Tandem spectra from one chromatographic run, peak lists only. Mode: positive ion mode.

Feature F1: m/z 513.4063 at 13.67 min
102.977=0.083|109.096=0.085|162.048=0.079|172.132=0.077|237.103=0.077|237.197=0.074|256.266=0.237|275.282=0.093|280.862=0.071|283.262=0.221|284.260=0.098|314.925=0.098|343.225=0.115|345.183=0.106|369.177=0.073|399.774=0.071|431.160=0.071|446.243=0.069|467.837=0.079|469.317=0.068|511.253=0.069|513.404=1.000

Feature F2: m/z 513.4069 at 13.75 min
145.908=0.080|160.033=0.090|185.007=0.087|200.238=0.075|207.068=0.075|212.237=0.107|218.068=0.147|256.262=0.179|257.274=0.069|259.110=0.088|283.259=0.114|284.272=0.079|285.266=0.066|343.222=0.133|344.223=0.067|385.200=0.084|401.059=0.069|403.826=0.095|442.242=0.070|444.154=0.075|510.276=0.068|513.408=1.000

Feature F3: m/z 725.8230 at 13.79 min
147.034=0.098|175.131=0.128|186.117=0.094|313.208=0.104|321.296=0.108|346.195=0.096|351.219=0.148|371.239=0.094|373.243=0.121|381.231=0.087|394.103=0.100|409.270=0.087|438.762=0.090|466.303=0.090|496.319=0.150|512.660=0.087|525.349=0.150|679.454=0.116|685.423=0.350|685.550=0.096|686.427=0.206|725.821=1.000

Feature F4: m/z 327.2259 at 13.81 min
90.978=0.062|115.962=0.058|116.057=0.051|120.965=0.058|126.968=0.054|194.867=0.080|210.877=0.053|215.888=0.061|217.889=0.069|220.867=0.063|222.867=0.065|233.899=0.158|235.902=0.072|243.887=0.073|245.876=0.071|251.909=0.063|253.165=0.060|255.902=0.059|269.185=0.053|270.126=0.058|325.207=0.142|327.227=1.000

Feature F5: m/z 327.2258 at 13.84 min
76.933=0.052|115.962=0.059|126.964=0.054|159.985=0.062|185.129=0.053|187.870=0.051|206.154=0.059|210.878=0.066|212.880=0.084|215.884=0.103|217.888=0.051|220.867=0.063|233.902=0.128|234.896=0.068|239.192=0.049|253.911=0.069|261.893=0.052|263.884=0.055|283.205=0.049|325.210=0.183|325.248=0.057|327.226=1.000

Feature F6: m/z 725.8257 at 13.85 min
99.083=0.213|173.135=0.219|177.117=0.200|186.120=0.235|311.288=0.248|327.223=0.403|373.234=0.238|374.227=0.244|409.767=0.241|438.285=0.591|439.246=0.229|447.279=0.206|467.300=0.375|496.315=0.222|525.845=0.206|563.413=0.216|685.428=0.499|686.427=0.390|687.423=0.289|723.240=0.229|723.289=0.203|725.820=1.000

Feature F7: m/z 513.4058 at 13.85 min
184.885=0.082|195.171=0.086|219.123=0.092|256.263=0.254|257.264=0.179|283.258=0.371|284.265=0.115|323.155=0.082|337.803=0.077|343.218=0.084|344.212=0.083|361.797=0.090|374.239=0.118|375.251=0.082|379.243=0.077|400.223=0.090|406.799=0.083|430.170=0.077|445.286=0.079|460.975=0.104|511.252=0.104|513.405=1.000

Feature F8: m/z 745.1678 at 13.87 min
100.089=0.071|115.075=0.076|186.122=0.126|305.869=0.075|331.224=0.073|372.162=0.075|397.167=0.077|400.263=0.076|409.263=0.082|438.284=0.087|447.284=0.147|466.807=0.078|467.297=0.206|471.849=0.180|496.324=0.219|563.388=0.074|621.400=0.074|634.038=0.073|679.465=0.083|725.482=0.133|738.488=0.093|745.170=1.000

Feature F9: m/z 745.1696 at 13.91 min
195.001=0.082|299.119=0.089|313.195=0.074|327.223=0.074|351.220=0.147|371.234=0.184|380.244=0.123|409.766=0.102|429.276=0.077|438.283=0.151|447.277=0.109|467.305=0.130|467.817=0.112|496.318=0.127|496.823=0.089|554.375=0.092|554.858=0.090|582.372=0.104|674.934=0.076|679.460=0.112|738.510=0.075|745.168=1.000

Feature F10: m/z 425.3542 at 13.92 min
97.079=0.116|98.974=0.131|144.997=0.111|146.983=0.092|158.966=0.133|162.981=0.094|164.013=0.091|167.033=0.133|174.994=0.111|181.943=0.097|185.009=0.089|191.004=0.088|195.075=0.106|215.018=0.100|239.084=0.094|252.094=0.088|267.172=0.092|291.111=0.094|328.145=0.103|379.103=0.098|423.199=0.091|425.354=1.000

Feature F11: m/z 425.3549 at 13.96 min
119.086=0.074|145.019=0.086|146.028=0.084|165.086=0.076|168.999=0.085|170.992=0.073|174.994=0.071|176.980=0.066|183.112=0.085|184.891=0.077|185.008=0.073|225.167=0.072|259.137=0.077|260.008=0.069|288.151=0.125|337.183=0.072|341.194=0.067|359.210=0.113|379.151=0.078|381.170=0.097|383.058=0.066|425.354=1.000

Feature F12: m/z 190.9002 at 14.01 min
86.099=0.168|91.052=0.192|93.068=0.171|106.903=1.000|107.061=0.503|107.077=0.166|108.873=0.196|108.903=0.583|112.096=0.192|129.049=0.162|132.083=0.158|133.074=0.211|135.060=0.152|136.087=0.213|157.110=0.160|160.112=0.225|161.103=0.164|162.101=0.318|173.109=0.217|175.114=0.248|178.127=0.152|189.128=0.173

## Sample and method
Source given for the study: environmental samples
Mass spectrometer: maXis
Preparation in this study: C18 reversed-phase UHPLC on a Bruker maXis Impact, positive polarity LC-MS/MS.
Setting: cave
Material: bacterial isolate
Project: Cave Bacteria Metabolic Profiling
Keywords: Cave Bacteria
